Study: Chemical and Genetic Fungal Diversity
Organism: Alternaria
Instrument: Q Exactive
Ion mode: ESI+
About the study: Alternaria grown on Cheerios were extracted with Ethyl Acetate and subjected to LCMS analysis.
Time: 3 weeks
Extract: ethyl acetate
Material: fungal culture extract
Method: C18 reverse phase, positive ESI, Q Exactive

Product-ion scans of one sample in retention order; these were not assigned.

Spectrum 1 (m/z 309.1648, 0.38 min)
[136.0620=999;139.0728=429;151.0728=268;268.1043=218;127.0728=112;183.0991=110;171.0989=73;137.0668=21]

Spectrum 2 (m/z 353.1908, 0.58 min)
[139.0728=999;151.0728=804;183.0991=463;171.0990=224;289.1384=51;121.0286=45;153.0549=41;257.0451=40;179.0704=36;153.0883=36]

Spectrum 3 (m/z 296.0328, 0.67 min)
[273.0170=999;204.9907=690;223.0012=582;296.0324=175;291.0276=172;243.0062=110;186.9798=109;158.9854=79;261.0170=69;274.0200=65]

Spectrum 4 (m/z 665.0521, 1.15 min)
[343.0221=999;345.0193=909;344.0248=157;496.2693=108;346.0239=61;552.3339=51;277.0496=30;608.3951=27;384.1464=21;440.2076=21]

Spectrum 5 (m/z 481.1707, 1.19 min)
[152.0568=999;348.1302=572;267.0844=511;237.0736=372;349.1329=168;303.0865=133;153.0613=94;272.0817=81;310.0011=54;111.0443=45]

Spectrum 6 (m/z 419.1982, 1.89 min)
[249.1073=999;205.0810=863;237.1071=263;419.2008=240;121.0284=118;161.0545=80;250.1092=57;206.0849=42;193.0809=37;95.0491=29]

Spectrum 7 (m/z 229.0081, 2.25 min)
[104.9924=999;147.0054=548;229.0086=451;103.0156=174;121.0285=66;86.0965=52;179.0704=45;182.1372=31;62.9820=30;109.1013=28]

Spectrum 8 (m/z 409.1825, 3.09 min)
[151.0727=999;165.0885=411;121.0284=180;178.0499=144;359.1457=128;139.0728=117;183.0991=98;347.1464=97;377.1570=97;195.0991=86]

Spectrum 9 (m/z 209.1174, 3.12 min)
[131.0857=999;149.0963=786;153.0547=697;209.1138=679;151.0391=631;191.1056=511;167.0704=476;57.0344=450;145.1013=412;191.0692=408]

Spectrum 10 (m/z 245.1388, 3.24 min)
[125.0962=999;189.1123=951;245.1368=911;107.0856=709;97.1013=687;149.0963=419;227.1273=379;147.0805=296;167.1069=290;83.0856=245]

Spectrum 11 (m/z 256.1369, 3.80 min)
[256.1368=999;97.0649=106;99.0442=80;85.0649=78;237.1485=75;107.0492=73;135.0442=71;123.0805=68;153.0547=63;81.0699=60]

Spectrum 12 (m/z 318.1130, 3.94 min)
[272.0807=999;290.0912=300;295.0965=193;254.0698=123;273.0848=75;148.0757=51;179.1068=49;277.0858=46;236.0582=39;161.0962=28]

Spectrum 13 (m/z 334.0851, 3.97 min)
[293.0583=999;288.0530=654;270.0424=574;130.0653=411;311.0690=237;334.0854=204;234.1489=120;177.0912=109;294.0613=87;158.9740=72]

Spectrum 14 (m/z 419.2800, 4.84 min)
[401.2695=999;383.2584=853;95.0856=520;81.0700=436;93.0700=387;365.2477=378;107.0856=369;109.1013=305;121.1012=300;133.1013=300]

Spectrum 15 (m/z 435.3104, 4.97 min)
[273.2578=999;127.0390=973;149.1326=966;163.1482=921;103.0390=879;95.0856=777;81.0700=753;121.1012=615;107.0856=603;109.1013=584]

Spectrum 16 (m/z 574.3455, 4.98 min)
[296.2583=999;278.2479=242;297.2617=99;279.2513=24]

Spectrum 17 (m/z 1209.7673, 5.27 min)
[602.3521=999;629.3992=706;603.3557=465;630.4021=336;604.3589=46;631.4045=35;601.4050=26;574.3569=25]

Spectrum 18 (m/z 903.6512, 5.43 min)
[310.2740=999;292.2636=706;311.2774=111;293.2671=83]

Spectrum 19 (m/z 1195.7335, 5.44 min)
[616.3667=999;602.3522=677;617.3698=149;603.3554=95;588.3731=29]

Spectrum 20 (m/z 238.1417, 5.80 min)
[198.1126=999;238.1412=124;153.0912=80;197.0811=79;177.1186=66;181.0862=52;205.1129=52;187.1025=46;191.1325=46;161.1234=42]

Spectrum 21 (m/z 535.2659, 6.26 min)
[407.2556=999;104.9924=716;429.2376=550;489.2590=477;408.2591=132;448.2819=124;430.2410=92;490.2628=72;495.2703=63;467.2766=61]

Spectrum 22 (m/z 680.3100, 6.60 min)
[609.2614=999;465.1318=949;680.3106=526;412.1571=342;637.2928=284;438.1439=209;610.2638=195;421.1420=145;466.1338=132;440.1889=131]

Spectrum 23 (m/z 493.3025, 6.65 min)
[452.2767=999;453.2800=160;236.0892=129;434.2663=80;257.1876=43]

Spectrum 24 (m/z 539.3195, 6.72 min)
[539.3194=999;184.0735=153;481.2559=15;86.0965=13;185.0771=12;397.2959=8;185.0423=7;271.0328=6]

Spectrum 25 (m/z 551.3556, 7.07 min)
[551.3556=999;184.0733=462;86.0964=37;185.0770=35;184.1695=27;465.2449=22;135.0804=21;124.9998=17;199.0943=12;171.0626=10]

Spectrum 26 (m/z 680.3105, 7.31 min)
[465.1316=999;609.2612=971;184.0734=633;680.3100=461;412.1568=339;637.2929=295;438.1445=221;610.2640=192;466.1348=128;421.1419=125]

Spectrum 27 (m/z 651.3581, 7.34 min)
[184.0735=999;651.3569=264;579.3009=260;419.1757=130;86.0964=78;185.0771=68;433.1910=63;580.3026=47;447.2066=31;124.9999=31]

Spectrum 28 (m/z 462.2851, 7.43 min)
[146.1177=999;100.1122=973;271.1694=606;462.2807=547;161.1325=453;420.2507=424;199.1119=369;163.0390=368;243.1745=309;444.2737=306]

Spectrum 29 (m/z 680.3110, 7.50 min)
[465.1318=999;609.2613=949;680.3101=498;412.1571=360;637.2928=312;438.1444=248;184.0735=227;610.2648=224;421.1423=141;466.1351=136]

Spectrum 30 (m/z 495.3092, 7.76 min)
[495.3084=999;453.2807=424;454.2844=126;233.0786=57;236.0894=35;435.2705=34;452.2780=33;299.2222=23;237.0931=22;217.0475=19]
